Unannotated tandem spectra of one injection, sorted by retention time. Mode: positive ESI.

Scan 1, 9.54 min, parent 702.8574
Dominant (>50%): [226.951]
Major (15-50%): [130.952, 158.964, 250.900, 274.882, 280.903, 294.943, 341.173, 362.927, 365.238, 430.916, 643.492]
Minor (4-15%): [294.875, 295.857, 393.301, 422.333, 431.338, 459.812, 501.977, 581.925, 644.507, 671.909]

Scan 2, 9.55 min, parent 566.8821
Dominant (>50%): [158.962, 226.953]
Major (15-50%): [90.983, 107.966, 135.007, 179.182, 184.891, 207.139, 217.123, 227.956, 242.855, 261.118, 270.184, 298.918, 381.293, 429.294, 498.319, 502.436, 528.121, 535.340, 549.373, 564.472]

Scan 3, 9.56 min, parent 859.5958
Dominant (>50%): [441.298]
Major (15-50%): [226.952, 442.301, 445.326, 447.890, 788.537]
Minor (4-15%): [127.039, 232.907, 285.078, 362.914, 369.881, 370.360, 379.915, 443.299, 521.842, 540.815, 585.916, 671.841, 687.755, 687.823, 801.605, 811.808]

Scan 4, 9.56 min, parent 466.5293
Dominant (>50%): [466.534]
Minor (4-15%): [129.986, 157.166, 158.965, 193.079, 226.946, 234.121, 240.266, 295.111, 317.202, 321.159, 329.172, 349.163, 353.273, 360.227, 363.198, 365.827, 375.286, 399.295, 464.256, 464.303, 464.488]

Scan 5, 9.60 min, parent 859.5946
Dominant (>50%): [441.298, 442.305]
Major (15-50%): [226.948, 243.943, 788.549]
Minor (4-15%): [280.896, 294.936, 303.893, 357.272, 378.899, 438.509, 439.510, 441.227, 445.303, 446.324, 463.163, 468.537, 521.301, 635.500, 655.461, 661.815, 725.477]

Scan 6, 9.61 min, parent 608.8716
Dominant (>50%): [200.954]
Major (15-50%): [123.118, 135.005, 158.966, 165.093, 202.952, 210.151, 226.948, 266.861, 270.973, 336.934, 379.919, 404.910, 408.221, 479.259, 606.912]
Minor (4-15%): [167.071, 244.978, 309.119, 492.984, 569.139, 606.430]

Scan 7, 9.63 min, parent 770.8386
Dominant (>50%): [226.952]
Major (15-50%): [184.071, 294.943, 362.923, 430.918, 441.310]
Minor (4-15%): [158.962, 186.077, 265.954, 351.177, 353.138, 353.310, 367.263, 405.911, 417.301, 417.931, 428.873, 430.837, 442.300, 443.306, 589.761, 768.688]

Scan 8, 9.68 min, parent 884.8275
Dominant (>50%): [466.535]
Major (15-50%): [158.967, 200.956, 226.952, 336.933, 452.048, 467.539, 638.695, 682.832]
Minor (4-15%): [149.019, 181.087, 242.926, 294.938, 338.956, 418.844, 467.327, 468.530, 484.922, 540.875, 542.908, 587.874, 598.858]

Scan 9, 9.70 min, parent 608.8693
Dominant (>50%): [200.954]
Major (15-50%): [90.978, 123.940, 260.906, 269.866, 336.927, 390.342, 413.982, 521.828]
Minor (4-15%): [129.986, 135.002, 226.952, 252.875, 270.868, 293.175, 332.912, 362.925, 441.280, 454.170, 511.186, 544.356, 569.846]

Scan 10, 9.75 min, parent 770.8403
Dominant (>50%): [158.964, 226.951, 294.938, 362.924, 430.911]
Major (15-50%): [181.001, 184.073, 200.955, 207.973, 230.928, 233.111, 329.912, 351.230, 393.297, 403.057, 404.938, 416.314, 441.301, 466.532, 557.806, 661.804, 710.518]

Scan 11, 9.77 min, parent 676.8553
Dominant (>50%): [200.953]
Major (15-50%): [158.973, 180.041, 197.079, 226.956, 263.161, 270.871, 294.948, 336.925, 445.421, 472.349, 674.527]
Minor (4-15%): [139.075, 268.965, 303.196, 337.858, 404.162, 441.281, 587.532, 673.328, 673.452, 674.563]

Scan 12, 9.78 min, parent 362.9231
Dominant (>50%): [158.965, 226.951]
Major (15-50%): [90.977, 102.950, 122.069, 123.078, 134.100, 149.021, 179.143, 214.215, 216.166, 219.034, 249.157, 265.218, 289.226, 333.247, 341.236, 345.158, 360.378, 360.994, 361.168, 361.253]

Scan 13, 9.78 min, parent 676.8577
Dominant (>50%): [200.953, 336.927]
Major (15-50%): [158.965, 167.107, 226.957, 243.882, 249.157, 265.958, 348.252, 405.835, 420.403, 466.531]
Minor (4-15%): [132.986, 181.079, 258.145, 270.976, 389.333, 404.910, 411.876, 530.470, 564.501, 616.564]

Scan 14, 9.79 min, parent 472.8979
Dominant (>50%): [200.951, 471.333]
Major (15-50%): [112.088, 137.131, 158.968, 187.146, 203.179, 226.952, 261.263, 265.958, 270.974, 271.097, 279.128, 299.086, 352.832, 361.089]
Minor (4-15%): [201.961, 267.114, 305.289, 310.941, 362.338, 385.173]

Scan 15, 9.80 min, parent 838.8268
Dominant (>50%): [200.953, 226.953, 362.925]
Major (15-50%): [135.002, 158.966, 173.084, 227.950, 294.935, 295.066, 315.082, 359.866, 393.850, 432.922, 439.222, 441.306, 443.315, 497.388, 498.908, 567.801, 634.853, 764.452, 836.730]

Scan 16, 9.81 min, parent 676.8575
Dominant (>50%): [200.953]
Major (15-50%): [132.991, 226.951, 289.273, 336.926, 404.914, 572.876]
Minor (4-15%): [129.981, 135.000, 165.111, 173.099, 196.065, 227.953, 270.984, 280.896, 306.883, 342.877, 392.385, 417.378, 499.451, 518.483, 663.474]

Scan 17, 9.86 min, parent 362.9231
Dominant (>50%): [158.963]
Major (15-50%): [90.975, 102.954, 106.991, 122.976, 123.080, 149.019, 150.131, 180.145, 223.057, 226.956, 230.065, 231.082, 237.178, 242.049, 249.153, 289.229, 293.206, 307.152, 361.130, 361.168]

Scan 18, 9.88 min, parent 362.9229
Dominant (>50%): [158.965, 226.952, 230.059]
Major (15-50%): [123.082, 142.062, 150.102, 162.069, 179.137, 191.156, 195.186, 240.060, 240.081, 241.066, 297.145, 300.879, 303.231, 307.135, 346.224, 347.210, 361.255]

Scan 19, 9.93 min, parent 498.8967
Dominant (>50%): [158.966]
Major (15-50%): [226.954]
Minor (4-15%): [120.967, 131.084, 159.973, 182.893, 215.075, 230.932, 243.948, 249.157, 252.884, 280.993, 294.943, 319.122, 343.825, 345.220, 364.207, 455.354, 456.306, 457.345, 497.239, 497.352]

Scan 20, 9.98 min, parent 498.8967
Dominant (>50%): [158.964, 226.956]
Major (15-50%): [90.976]
Minor (4-15%): [144.932, 148.912, 158.996, 172.028, 217.123, 227.956, 265.137, 267.117, 281.100, 295.032, 296.912, 301.919, 439.247, 441.285, 455.317, 460.354, 480.270, 496.299, 497.302]

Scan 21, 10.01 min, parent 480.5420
Dominant (>50%): [480.549]
Minor (4-15%): [104.110, 179.108, 195.117, 197.076, 197.982, 223.007, 256.305, 259.128, 267.150, 292.147, 315.163, 335.211, 337.248, 345.140, 352.312, 407.123, 462.363, 462.513, 467.232, 478.292, 478.554]

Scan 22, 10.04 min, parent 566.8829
Dominant (>50%): [226.951]
Major (15-50%): [158.966]
Minor (4-15%): [90.985, 140.953, 208.093, 227.955, 280.896, 312.332, 335.182, 335.214, 337.978, 393.265, 393.302, 425.233, 430.069, 435.172, 476.292, 519.022, 529.470, 531.469, 564.604, 565.237]

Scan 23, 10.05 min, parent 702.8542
Dominant (>50%): [226.953]
Major (15-50%): [158.965, 294.939, 362.924, 430.914, 633.534, 700.179]
Minor (4-15%): [90.974, 160.966, 193.087, 228.960, 243.941, 261.034, 339.190, 362.849, 385.138, 388.810, 392.038, 425.414, 557.885, 632.422, 699.642]

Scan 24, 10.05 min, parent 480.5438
Dominant (>50%): [480.550]
Minor (4-15%): [107.979, 123.078, 135.004, 163.939, 181.127, 184.896, 190.925, 200.952, 236.202, 236.241, 251.095, 252.232, 256.310, 308.255, 329.244, 334.213, 345.139, 367.183, 429.809, 433.323, 435.393]

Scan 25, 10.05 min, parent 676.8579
Dominant (>50%): [200.953]
Major (15-50%): [135.002, 139.112, 209.116, 226.953, 243.943, 248.174, 272.021, 307.194, 336.924, 347.013, 405.919, 621.752, 629.962, 672.929]
Minor (4-15%): [181.070, 216.935, 276.947, 379.910, 446.908, 488.869, 543.427]

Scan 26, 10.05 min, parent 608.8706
Dominant (>50%): [200.955]
Major (15-50%): [135.004, 201.952, 226.952]
Minor (4-15%): [158.961, 200.986, 202.995, 237.120, 252.880, 255.231, 264.036, 268.946, 291.073, 323.176, 332.959, 355.183, 358.220, 362.924, 385.868, 413.277, 474.140, 540.337]

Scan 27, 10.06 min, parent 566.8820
Dominant (>50%): [158.965, 226.952]
Major (15-50%): [294.936]
Minor (4-15%): [136.114, 165.090, 226.986, 227.268, 227.953, 239.120, 258.891, 294.868, 298.924, 310.306, 320.862, 325.237, 337.258, 362.917, 393.281, 444.308, 496.281, 563.843, 564.841]

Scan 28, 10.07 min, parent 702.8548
Dominant (>50%): [226.953]
Major (15-50%): [294.941, 336.922, 362.927, 498.914]
Minor (4-15%): [135.053, 140.145, 158.963, 259.926, 276.868, 279.231, 291.219, 309.900, 362.849, 364.891, 372.035, 388.971, 443.344, 516.894, 563.838, 572.762, 700.509]

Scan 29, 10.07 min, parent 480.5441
Dominant (>50%): [480.550]
Minor (4-15%): [90.976, 107.942, 107.965, 121.099, 158.963, 184.888, 200.953, 226.953, 228.271, 242.280, 243.239, 253.073, 281.180, 300.906, 341.173, 345.243, 369.196, 406.340, 419.226, 462.367, 478.553]

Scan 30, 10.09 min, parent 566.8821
Dominant (>50%): [158.965, 226.952]
Major (15-50%): [294.945]
Minor (4-15%): [145.081, 159.961, 162.024, 179.111, 218.925, 223.180, 227.958, 238.902, 246.182, 294.216, 296.998, 343.217, 362.088, 363.074, 456.830, 532.352, 549.472, 564.398, 565.344]

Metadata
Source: Acropora yongei
Mass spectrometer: maXis
Study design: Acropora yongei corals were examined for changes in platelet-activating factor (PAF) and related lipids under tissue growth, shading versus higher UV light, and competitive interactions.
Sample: method: C18 UPLC, positive ESI, maXis Q-TOF; material: coral tissue extract; extract: 70% methanol
Data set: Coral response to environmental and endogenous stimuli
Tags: coral, bleaching, growth, ontogeny
